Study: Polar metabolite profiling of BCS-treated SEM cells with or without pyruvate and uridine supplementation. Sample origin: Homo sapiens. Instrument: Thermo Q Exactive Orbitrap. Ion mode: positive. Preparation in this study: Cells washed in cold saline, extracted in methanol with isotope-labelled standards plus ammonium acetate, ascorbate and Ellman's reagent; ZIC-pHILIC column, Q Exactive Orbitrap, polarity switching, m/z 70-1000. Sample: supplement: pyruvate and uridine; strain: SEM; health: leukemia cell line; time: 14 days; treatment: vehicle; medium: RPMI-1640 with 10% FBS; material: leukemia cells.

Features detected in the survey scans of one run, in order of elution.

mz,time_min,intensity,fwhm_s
364.103,9.51,2.6e5,6
229.081,9.51,1.0e5,9
221.003,9.51,8.8e4,7
190.082,9.51,7.8e4,15
128.070,9.51,7.6e4,21
452.319,9.51,7.3e4,16
508.108,9.53,4.3e5,6
274.103,9.53,1.9e5,25
101.059,9.53,1.8e5,13
100.075,9.53,1.2e5,19
507.111,9.53,1.1e5,9
164.091,9.53,9.8e4,21
79.043,9.53,9.0e4,13
92.046,9.53,7.5e4,9
369.051,9.53,5.0e4,6
302.097,9.56,4.7e5,15
267.097,9.56,4.2e5,10
120.044,9.56,1.8e5,13
150.076,9.56,9.6e4,12
460.201,9.56,8.5e4,63
427.097,9.56,8.5e4,12
249.184,9.56,5.6e4,9
442.974,9.56,5.4e4,6
421.333,9.58,1.3e5,33
252.107,9.61,5.2e5,10
227.113,9.61,2.4e5,12
177.159,9.61,1.3e5,54
339.063,9.61,8.0e4,9
274.273,9.61,7.7e4,12
300.200,9.61,6.6e4,9
138.091,9.61,6.5e4,9
71.085,9.61,5.7e4,13
85.028,9.63,2.6e5,12
358.070,9.63,2.5e5,15
159.185,9.63,1.5e5,261
89.107,9.63,1.2e5,27
367.092,9.63,1.0e5,15
377.048,9.63,9.8e4,10
150.127,9.63,9.4e4,42
544.173,9.63,9.2e4,15
457.302,9.63,9.1e4,15
256.092,9.63,8.3e4,16
386.190,9.63,8.1e4,7
216.086,9.63,7.5e4,10
255.008,9.63,6.1e4,7
332.077,9.63,6.1e4,7
228.097,9.63,5.8e4,10
317.081,9.66,5.3e5,9
170.042,9.66,4.9e5,9
148.052,9.66,4.2e5,12
148.068,9.66,4.0e5,12
148.050,9.66,3.2e5,9
131.047,9.66,2.9e5,9
192.024,9.66,2.6e5,10
153.070,9.66,2.3e5,10
148.072,9.66,2.3e5,7
89.054,9.66,2.3e5,10
479.128,9.66,2.1e5,7
144.138,9.66,1.8e5,24
333.059,9.66,1.7e5,12
148.047,9.66,1.6e5,7
148.011,9.66,1.6e5,12
333.175,9.66,1.3e5,9
260.075,9.66,1.2e5,10
145.097,9.66,1.2e5,9
548.141,9.66,1.2e5,6
354.058,9.66,8.8e4,7
196.060,9.66,7.3e4,19
89.071,9.66,7.1e4,24
559.018,9.66,6.9e4,7
87.104,9.66,6.8e4,13
190.049,9.66,6.0e4,15
91.054,9.66,5.8e4,12
81.044,9.66,5.7e4,12
328.010,9.66,4.8e4,7
371.039,9.68,3.9e5,15
295.112,9.68,3.5e5,15
537.040,9.68,3.2e5,24
148.070,9.68,2.8e5,10
129.102,9.68,2.8e5,92
198.052,9.68,2.6e5,9
226.037,9.68,2.2e5,10
254.018,9.68,1.5e5,4
107.065,9.68,1.3e5,12
260.026,9.68,1.2e5,9
234.096,9.68,1.1e5,12
532.438,9.68,1.0e5,13
75.031,9.68,9.5e4,7
272.171,9.68,8.9e4,10
305.096,9.68,8.6e4,21
227.183,9.68,8.2e4,15
480.111,9.68,7.0e4,7
191.127,9.68,7.0e4,15
106.086,9.68,6.4e4,16
285.093,9.68,5.9e4,18
174.997,9.68,5.9e4,10
241.058,9.68,5.7e4,10
499.061,9.68,5.6e4,9
177.148,9.68,5.1e4,9
107.070,9.68,4.0e4,13
263.086,9.71,3.1e5,13
148.013,9.71,2.4e5,13
129.138,9.71,1.9e5,18
227.102,9.71,1.5e5,12
194.084,9.71,1.4e5,45
219.097,9.71,1.4e5,7
242.076,9.71,1.1e5,7
584.142,9.71,1.1e5,10
160.133,9.71,9.7e4,27
178.158,9.71,8.9e4,15
391.191,9.71,8.4e4,7
101.107,9.71,5.5e4,9
200.128,9.71,5.1e4,16
340.025,9.73,5.2e5,9
538.133,9.73,2.7e5,10
132.121,9.73,2.2e5,18
71.072,9.73,9.7e4,13
143.154,9.73,9.3e4,33
95.060,9.73,7.6e4,12
113.071,9.73,7.5e4,28
222.028,9.76,4.0e5,13
184.005,9.76,2.3e5,6
331.000,9.76,1.2e5,509
284.031,9.76,1.2e5,12
187.180,9.76,8.1e4,364
116.107,9.76,8.1e4,31
98.984,9.78,5.1e5,7
516.150,9.78,3.1e5,13
115.094,9.78,1.2e5,28
361.088,9.78,1.2e5,6
157.169,9.78,1.1e5,27
290.268,9.78,9.6e4,48
166.026,9.78,9.4e4,16
540.044,9.78,8.6e4,18
123.099,9.78,6.1e4,68
184.139,9.80,5.1e5,16
86.096,9.80,4.8e5,9
184.089,9.80,2.8e5,16
721.499,9.80,1.2e5,25
70.065,9.80,8.0e4,13
148.096,9.80,7.6e4,92
79.021,9.80,6.9e4,45
71.085,9.80,5.0e4,19
582.207,9.83,3.3e5,6
550.204,9.83,3.0e5,7
71.073,9.83,2.6e5,15
80.973,9.83,1.9e5,6
399.072,9.83,1.7e5,10
270.147,9.83,1.6e5,24
174.204,9.83,1.4e5,39
166.062,9.83,1.4e5,9
353.121,9.83,1.3e5,10
461.357,9.83,1.1e5,39
158.165,9.83,1.1e5,15
537.165,9.83,7.9e4,24
158.154,9.85,3.7e5,168
186.052,9.85,2.3e5,12
88.039,9.85,2.0e5,10
298.095,9.85,1.8e5,21
178.122,9.85,1.6e5,152
149.059,9.85,1.6e5,497
444.377,9.85,1.4e5,28
116.034,9.85,1.4e5,9
202.180,9.85,1.3e5,60
222.112,9.85,9.6e4,19
128.070,9.85,7.7e4,40
172.097,9.85,7.2e4,36
91.783,9.85,6.9e4,7
114.055,9.85,4.5e4,18
369.116,9.88,2.3e5,9
398.080,9.88,1.8e5,10
536.164,9.88,1.4e5,510
329.060,9.88,1.2e5,24
92.046,9.88,1.2e5,9
300.200,9.88,7.6e4,19
263.049,9.90,2.7e5,19
80.973,9.90,2.0e5,9
345.103,9.90,1.1e5,9
710.110,9.93,4.1e5,15
141.018,9.93,6.2e4,42
89.071,9.93,5.2e4,149
154.044,9.95,1.7e5,510
76.458,9.95,1.5e5,9
748.091,9.95,8.5e4,9
200.037,9.95,7.2e4,27
198.148,9.95,6.7e4,33
228.231,9.95,6.4e4,7
321.052,9.98,3.1e5,12
172.071,9.98,1.9e5,33
405.195,9.98,1.1e5,7
126.265,9.98,8.0e4,9
177.033,9.98,7.9e4,12
340.987,9.98,6.6e4,9
478.097,9.98,6.3e4,12
139.075,9.98,6.2e4,36
306.074,10.00,4.5e5,10
530.053,10.00,2.0e5,13
336.138,10.00,1.0e5,10
170.117,10.00,1.0e5,108
89.107,10.00,6.5e4,13
